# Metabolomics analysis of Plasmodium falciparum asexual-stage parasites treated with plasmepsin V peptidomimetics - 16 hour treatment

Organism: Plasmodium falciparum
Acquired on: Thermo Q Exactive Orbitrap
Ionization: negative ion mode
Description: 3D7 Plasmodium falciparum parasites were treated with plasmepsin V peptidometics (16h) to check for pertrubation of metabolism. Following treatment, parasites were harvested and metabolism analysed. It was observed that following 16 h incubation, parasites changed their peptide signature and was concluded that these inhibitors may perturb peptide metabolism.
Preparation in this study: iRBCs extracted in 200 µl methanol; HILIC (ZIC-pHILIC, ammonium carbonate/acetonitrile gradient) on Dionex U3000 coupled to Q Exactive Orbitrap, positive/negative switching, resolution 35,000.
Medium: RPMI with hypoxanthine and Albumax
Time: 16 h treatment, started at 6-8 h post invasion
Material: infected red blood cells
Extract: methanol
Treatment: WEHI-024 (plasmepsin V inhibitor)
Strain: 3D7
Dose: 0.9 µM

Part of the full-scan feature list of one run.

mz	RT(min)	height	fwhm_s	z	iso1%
523.876	3.54	7.1e5	17	-	-
536.882	3.57	3.4e5	13	-	-
854.498	3.59	5.2e5	15	-	-
515.331	3.59	4.6e5	11	-	-
719.469	3.59	4.1e5	16	1	68
769.506	3.59	3.0e5	9	-	-
723.499	3.60	1.6e6	16	1	54
698.486	3.60	4.8e5	14	-	-
771.520	3.60	4.0e5	13	-	-
745.505	3.60	3.3e5	12	-	-
722.487	3.60	3.1e5	7	-	-
707.504	3.60	2.8e5	13	1	37
535.876	3.60	2.7e5	11	2	76
740.500	3.62	8.3e5	9	1	35
524.377	3.62	5.2e5	16	2	60
714.479	3.62	4.3e5	7	1	65
702.518	3.62	3.6e5	10	-	-
1011.766	3.62	2.8e5	8	-	-
797.534	3.62	2.5e5	10	1	78
416.761	3.63	2.6e6	13	2	55
695.468	3.63	1.8e6	13	1	50
465.304	3.63	1.7e6	14	1	41
782.500	3.63	1.3e6	14	1	53
418.776	3.63	1.3e6	10	-	-
747.519	3.63	1.2e6	17	-	-
773.536	3.63	8.8e5	14	-	-
775.550	3.63	8.5e5	21	-	-
360.237	3.63	6.3e5	11	1	30
346.222	3.63	5.9e5	12	2	48
940.494	3.63	4.3e5	11	1	50
379.753	3.63	4.1e5	7	1	28
796.517	3.63	3.9e5	6	-	-
749.522	3.63	3.9e5	10	-	-
92.952	3.63	3.8e5	12	-	-
785.519	3.63	3.6e5	14	-	-
894.506	3.63	2.7e5	12	-	-
89.837	3.63	2.5e5	6	-	-
810.531	3.65	5.1e7	12	1	47
834.530	3.65	1.6e7	13	1	56
404.761	3.65	9.0e6	12	2	46
836.546	3.65	8.9e6	13	1	46
788.547	3.65	8.7e6	12	1	46
832.513	3.65	6.1e6	14	1	58
838.562	3.65	5.5e6	11	1	46
808.515	3.65	4.5e6	13	1	58
673.483	3.65	3.2e6	14	1	42
90.061	3.65	2.6e6	12	-	-
671.466	3.65	2.4e6	15	1	38
856.514	3.65	1.9e6	14	-	-
417.768	3.65	1.8e6	11	2	36
863.567	3.65	1.2e6	12	1	55
916.496	3.65	1.2e6	15	1	51
90.173	3.65	1.2e6	12	-	-
806.500	3.65	9.2e5	13	1	81
860.543	3.65	9.0e5	15	-	-
90.058	3.65	8.2e5	12	-	-
824.547	3.65	8.0e5	12	1	76
92.728	3.65	7.5e5	13	-	-
721.481	3.65	6.8e5	13	-	-
92.840	3.65	4.4e5	13	-	-
87.619	3.65	4.4e5	9	-	-
938.478	3.65	3.9e5	16	1	68
90.170	3.65	3.7e5	13	-	-
985.749	3.65	3.4e5	8	-	-
907.536	3.65	3.4e5	11	1	61
92.504	3.65	3.3e5	9	-	-
90.284	3.65	3.3e5	8	-	-
359.229	3.65	3.2e5	6	-	-
795.522	3.65	3.1e5	11	-	-
911.566	3.65	2.9e5	11	1	69
909.548	3.65	2.5e5	11	1	47
885.553	3.66	4.0e6	11	1	53
857.520	3.66	2.4e6	13	1	67
393.769	3.66	1.9e6	10	2	44
697.482	3.66	1.0e6	16	-	-
701.514	3.66	9.1e5	14	-	-
758.501	3.66	3.4e5	12	-	-
347.229	3.66	3.1e5	9	2	32
786.531	3.68	3.3e6	13	1	51
339.200	3.68	2.4e6	14	1	21
760.516	3.68	1.8e6	11	1	43
699.498	3.68	1.3e6	16	1	41
392.761	3.68	8.9e5	11	2	44
403.753	3.68	8.5e5	9	2	51
419.279	3.68	6.5e5	11	-	-
942.510	3.68	3.1e5	5	-	-
645.451	3.68	3.0e5	10	-	-
325.184	3.69	3.6e6	13	1	20
861.551	3.69	1.4e6	12	1	42
784.515	3.69	8.7e5	12	-	-
830.499	3.69	6.7e5	15	1	68
717.483	3.69	5.8e5	8	1	34
855.503	3.69	4.7e5	12	-	-
360.739	3.69	3.7e5	11	-	-
390.745	3.69	2.8e5	6	-	-
883.537	3.71	5.5e5	15	1	62
647.467	3.71	3.4e5	15	-	-
265.148	3.72	6.4e6	12	1	13
311.169	3.72	3.7e6	14	1	19
762.514	3.74	1.2e6	27	1	52
297.153	3.74	1.2e6	14	1	21
774.543	3.74	8.8e5	30	-	-
311.296	3.74	8.7e5	18	1	31
746.513	3.74	6.1e5	24	-	-
283.264	3.75	3.8e7	16	1	20
772.530	3.75	3.2e5	16	-	-
740.326	3.75	2.7e5	11	-	-
281.249	3.77	7.0e6	16	1	20
329.249	3.77	3.0e5	22	-	-
305.249	3.77	2.9e5	15	-	-
778.579	3.79	6.7e5	30	-	-
270.252	3.79	3.0e5	13	-	-
255.233	3.80	3.2e7	16	1	16
776.561	3.80	8.2e5	33	-	-
253.217	3.80	7.5e5	15	1	22
303.233	3.80	4.2e5	16	-	-
277.217	3.80	3.8e5	11	-	-
743.544	3.80	3.8e5	31	-	-
279.233	3.82	1.6e6	16	1	20
269.249	3.83	1.5e6	15	-	-
849.608	3.83	3.4e5	16	-	-
842.559	3.85	1.5e6	32	-	-
722.516	3.85	1.1e6	28	-	-
241.217	3.85	7.3e5	14	1	10
248.080	3.85	5.7e5	16	-	-
620.600	3.85	5.4e5	37	1	54
870.589	3.85	5.0e5	30	1	42
736.489	3.85	4.5e5	19	1	45
741.527	3.85	3.7e5	26	-	-
646.615	3.86	5.9e6	25	1	46
716.526	3.86	2.2e6	34	-	-
644.600	3.86	2.0e6	19	1	49
764.522	3.86	1.6e6	21	1	45
766.540	3.86	1.5e6	29	1	45
227.202	3.86	1.5e6	16	1	15
748.531	3.86	1.4e6	28	1	48
536.505	3.86	1.3e6	17	1	34
618.584	3.86	6.3e5	16	1	46
564.537	3.86	4.5e5	16	1	39
868.573	3.86	3.9e5	21	-	-
718.533	3.86	2.9e5	22	-	-
712.296	3.86	2.7e5	11	-	-
750.547	3.88	2.3e6	33	1	48
844.573	3.88	1.1e6	29	1	53
714.514	3.88	1.1e6	28	-	-
742.541	3.88	8.2e5	31	-	-
674.647	3.88	2.9e5	12	-	-
700.535	3.88	2.9e5	25	-	-
738.509	3.89	2.1e6	30	-	-
744.555	3.89	5.4e5	32	1	39
792.544	3.89	4.6e5	34	1	52
777.568	3.89	3.3e5	29	-	-
840.544	3.89	2.6e5	22	-	-
816.542	3.89	2.5e5	22	-	-
820.572	3.91	3.9e6	32	1	45
818.557	3.91	3.6e6	31	1	46
293.176	3.91	2.0e6	17	1	20
199.170	3.91	1.2e6	13	1	16
847.594	3.91	4.6e5	25	-	-
795.563	3.91	3.2e5	29	-	-
114.936	3.91	3.0e5	54	-	-
779.582	3.91	2.7e5	36	-	-
846.588	3.95	1.1e6	30	-	-
715.520	3.95	4.3e5	22	-	-
717.531	3.97	1.0e6	31	-	-
843.562	3.97	7.6e5	32	-	-
848.603	3.97	5.7e5	29	-	-
866.558	3.97	3.9e5	27	-	-
794.558	3.98	7.0e5	34	-	-
902.540	4.00	4.5e5	33	-	-
336.327	4.00	3.3e5	26	-	-
926.539	4.01	2.9e5	34	1	49
904.555	4.03	4.8e5	35	1	50
171.139	4.04	7.1e5	20	1	13
524.300	4.06	2.6e5	16	-	-
544.268	4.07	2.7e5	13	1	36
183.139	4.07	2.6e5	15	-	-
873.674	4.09	9.4e5	54	-	-
157.123	4.12	4.2e6	11	1	10
205.160	4.12	4.8e5	21	1	20
735.531	4.12	3.7e5	26	1	37
763.566	4.15	1.9e6	41	-	-
761.548	4.18	3.9e5	25	-	-
612.389	4.24	2.6e5	19	-	-
764.570	4.26	5.7e5	30	1	41
874.677	4.29	4.7e5	56	-	-
343.130	4.29	3.8e5	15	1	33
164.072	4.31	2.7e5	11	-	-
208.062	4.32	2.3e6	11	1	12
488.359	4.32	2.6e5	20	-	-
668.340	4.34	2.6e5	18	-	-
584.357	4.35	2.3e6	19	1	32
224.093	4.35	1.2e6	11	1	12
500.278	4.35	6.3e5	17	1	34
486.344	4.35	3.1e5	17	1	42
478.294	4.37	8.9e5	17	-	-
284.114	4.37	6.2e5	9	1	15
460.328	4.37	3.3e5	17	1	28
476.278	4.37	2.6e5	15	1	29
582.342	4.38	9.4e5	16	1	28
580.326	4.38	4.3e5	15	1	31
480.309	4.40	2.5e5	19	1	35
391.285	4.41	6.8e5	11	1	30
155.108	4.41	3.0e5	13	-	-
556.326	4.43	2.5e6	16	-	-
640.309	4.43	2.7e5	14	1	28
143.108	4.44	2.7e6	20	1	9
452.280	4.44	8.0e5	16	1	29
557.330	4.48	6.9e5	18	-	-
313.120	4.49	4.4e6	8	1	19
129.092	4.49	1.4e6	6	1	9
331.130	4.49	4.2e5	9	1	26
335.101	4.49	4.0e5	8	1	25
255.114	4.51	7.3e5	9	1	21
268.083	4.51	5.6e5	7	1	7
187.134	4.57	3.1e5	6	-	-
178.051	4.61	3.4e6	6	1	9
677.499	4.61	3.1e6	7	1	43
739.500	4.61	2.8e6	8	1	50
713.475	4.61	1.5e6	26	1	38
134.061	4.61	8.8e5	5	-	-
237.124	4.61	8.6e5	7	1	13
699.481	4.61	2.6e5	6	-	-
171.103	4.61	2.6e5	11	-	-
115.076	4.63	3.0e6	5	1	9
240.088	4.63	1.4e6	5	-	-
254.103	4.63	1.3e6	5	-	-
136.040	4.63	3.7e5	6	-	-
407.280	4.63	3.5e5	5	1	24
761.483	4.63	3.1e5	6	-	-
241.144	4.63	3.0e5	4	-	-
451.329	4.65	2.6e7	5	1	28
513.329	4.65	1.6e7	5	1	37
487.306	4.65	6.0e6	5	1	27
238.072	4.65	2.2e6	4	1	12
233.103	4.65	1.1e6	5	-	-
473.311	4.65	1.0e6	5	1	25
391.151	4.65	8.0e5	4	-	-
298.190	4.65	4.6e5	3	-	-
535.312	4.65	4.5e5	4	-	-
317.114	4.65	4.4e5	4	-	-
112.986	4.65	3.5e5	27	-	-
256.082	4.65	2.8e5	6	-	-
187.098	4.65	2.7e5	4	-	-
495.293	4.65	2.6e5	5	-	-
597.386	4.65	2.5e5	4	-	-
371.219	4.66	1.1e6	4	1	22
185.106	4.66	6.7e5	4	-	-
180.066	4.66	4.5e5	4	-	-
210.077	4.66	4.4e5	5	-	-
306.077	4.66	4.2e5	4	-	-
152.072	4.66	4.1e5	10	-	-
101.061	4.66	3.7e5	6	-	-
528.267	4.66	3.6e5	4	-	-
152.535	4.66	3.3e5	4	-	-
225.161	4.68	1.1e7	12	1	13
166.957	4.72	5.4e6	184	1	4
188.939	4.74	2.2e7	184	-	-
100.986	4.74	1.0e7	87	-	-
96.988	4.74	4.6e5	94	-	-
228.956	4.74	3.8e5	111	-	-
122.968	4.75	1.4e7	147	-	-
165.019	4.79	4.4e5	30	1	8
246.942	4.80	3.9e5	138	-	-
189.943	4.83	6.6e5	115	-	-
250.940	4.83	3.1e5	94	-	-
267.114	4.88	4.7e5	90	-	-
378.886	4.89	9.9e5	174	-	-
295.907	4.89	4.2e5	158	-	-
272.922	4.93	1.9e6	125	-	-
356.904	4.93	7.5e5	127	1	3
164.035	4.93	3.7e5	62	-	-
228.932	4.94	1.9e7	149	-	-
230.936	4.94	3.0e5	111	-	-
268.924	4.96	1.6e6	91	-	-
166.055	4.99	6.3e5	196	-	-
207.953	4.99	2.5e5	129	-	-
484.850	5.00	8.2e5	178	-	-
294.904	5.02	9.2e6	175	-	-
312.914	5.02	3.5e6	171	-	-
440.860	5.02	2.1e6	178	-	-
190.944	5.02	3.2e5	134	-	-
334.896	5.04	7.4e6	176	-	-
336.898	5.05	2.6e5	177	-	-
440.887	5.10	4.6e5	156	-	-
116.929	5.10	3.0e5	175	-	-
162.960	5.12	5.2e6	71	-	-
145.984	5.12	6.1e5	50	-	-
229.935	5.15	4.9e5	135	-	-
400.868	5.23	7.1e6	177	-	-
462.868	5.27	2.7e5	177	-	-
401.871	5.47	4.3e5	176	-	-
335.900	5.59	2.9e5	175	-	-
115.001	6.14	4.2e5	105	-	-
876.692	6.16	3.8e5	135	-	-
121.030	6.20	6.4e5	45	-	-
771.745	6.20	3.6e5	142	-	-
401.370	6.20	2.8e5	158	-	-
877.705	6.25	2.8e5	151	1	24
632.795	6.27	3.4e5	127	-	-
718.762	6.33	7.9e5	153	-	-
1014.674	6.38	3.1e5	137	-	-
685.778	6.40	4.6e5	129	-	-
367.882	6.45	2.1e6	174	-	-
738.760	6.50	3.7e5	151	-	-
908.709	6.51	2.8e5	139	-	-
802.743	6.53	2.6e5	120	-	-
665.779	6.61	4.9e5	137	-	-
1036.656	6.61	3.0e5	151	-	-
612.798	6.63	1.8e6	175	-	-
930.692	6.63	7.6e5	159	-	-
348.388	6.68	2.8e5	166	-	-
314.900	6.69	3.2e5	175	-	-
824.727	6.73	1.4e6	169	-	-
559.815	6.76	4.8e5	140	-	-
579.811	6.77	5.0e5	148	-	-
347.886	6.81	2.6e6	175	-	-
791.743	6.84	3.0e5	136	-	-
546.823	7.02	6.1e5	181	-	-
506.832	7.17	1.6e6	177	-	-
389.877	7.19	3.2e5	163	-	-
293.176	7.52	1.2e6	54	-	-
875.687	7.55	6.6e5	220	-	-
114.936	7.55	5.5e5	29	-	-
116.934	7.55	3.1e5	25	-	-
154.087	7.56	1.1e6	10	1	8
248.080	7.58	1.2e6	7	2	41
109.004	7.58	6.0e5	162	-	-
221.082	7.58	5.2e5	28	-	-
311.169	7.58	3.9e5	51	-	-
325.184	7.58	3.5e5	30	-	-
136.999	7.58	3.3e5	94	-	-
151.015	7.58	3.3e5	116	-	-
171.103	7.58	2.8e5	9	-	-
294.179	7.58	2.5e5	31	-	-
193.051	7.59	2.7e6	6	1	13
143.108	7.59	1.9e6	25	1	12
149.995	7.59	1.1e6	97	-	-
91.022	7.59	8.0e5	8	-	-
584.358	7.59	6.9e5	7	1	25
241.072	7.59	5.9e5	6	-	-
110.025	7.59	5.5e5	5	-	-
227.092	7.59	3.8e5	7	-	-
112.986	7.59	2.9e5	19	-	-
582.341	7.59	2.7e5	4	-	-
451.329	7.61	1.2e8	5	1	29
513.329	7.61	7.6e7	5	1	30
473.311	7.61	7.7e6	5	1	32
527.345	7.61	4.6e6	5	1	33
313.119	7.61	4.4e6	4	1	21
237.125	7.61	2.9e6	8	1	9
487.306	7.61	2.9e6	6	1	29
115.076	7.61	2.6e6	5	-	-
391.285	7.61	1.9e6	5	1	23
238.072	7.61	1.4e6	3	-	-
171.066	7.61	1.3e6	4	-	-
556.326	7.61	1.2e6	6	1	24
342.141	7.61	1.1e6	4	2	31
579.276	7.61	1.0e6	4	-	-
619.295	7.61	8.1e5	5	1	19
478.294	7.61	7.8e5	5	-	-
176.021	7.61	7.0e5	3	-	-
183.103	7.61	5.7e5	6	-	-
385.234	7.61	5.5e5	7	-	-
338.245	7.61	5.4e5	3	-	-
500.277	7.61	5.3e5	5	-	-
240.088	7.61	5.1e5	4	-	-
189.113	7.61	5.0e5	3	-	-
157.087	7.61	4.9e5	4	-	-
227.129	7.61	4.8e5	5	-	-
261.137	7.61	4.8e5	3	-	-
203.093	7.61	4.2e5	4	-	-
254.103	7.61	4.2e5	6	-	-
173.118	7.61	4.2e5	4	-	-
436.283	7.61	4.1e5	4	-	-
131.071	7.61	4.0e5	4	-	-
599.320	7.61	3.9e5	5	-	-
480.309	7.61	3.8e5	5	-	-
169.087	7.61	3.7e5	3	-	-
260.129	7.61	3.5e5	4	-	-
127.076	7.61	3.3e5	6	-	-
217.108	7.61	2.8e5	5	-	-
225.161	7.63	1.3e8	4	1	13
739.499	7.63	3.8e7	4	1	40
677.499	7.63	3.8e7	4	1	45
353.049	7.63	2.9e7	4	1	20
761.482	7.63	5.0e6	4	1	45
699.480	7.63	4.4e6	4	1	41
535.311	7.63	4.2e6	5	1	27
101.061	7.63	3.7e6	5	-	-
233.103	7.63	3.2e6	3	-	-
152.072	7.63	2.8e6	5	-	-
495.293	7.63	1.9e6	5	1	24
783.464	7.63	1.6e6	4	1	37
753.516	7.63	1.6e6	4	1	45
557.294	7.63	1.5e6	5	1	32
667.925	7.63	1.5e6	7	1	48
210.077	7.63	1.3e6	4	-	-
452.279	7.63	1.1e6	5	-	-
845.465	7.63	1.0e6	4	1	64
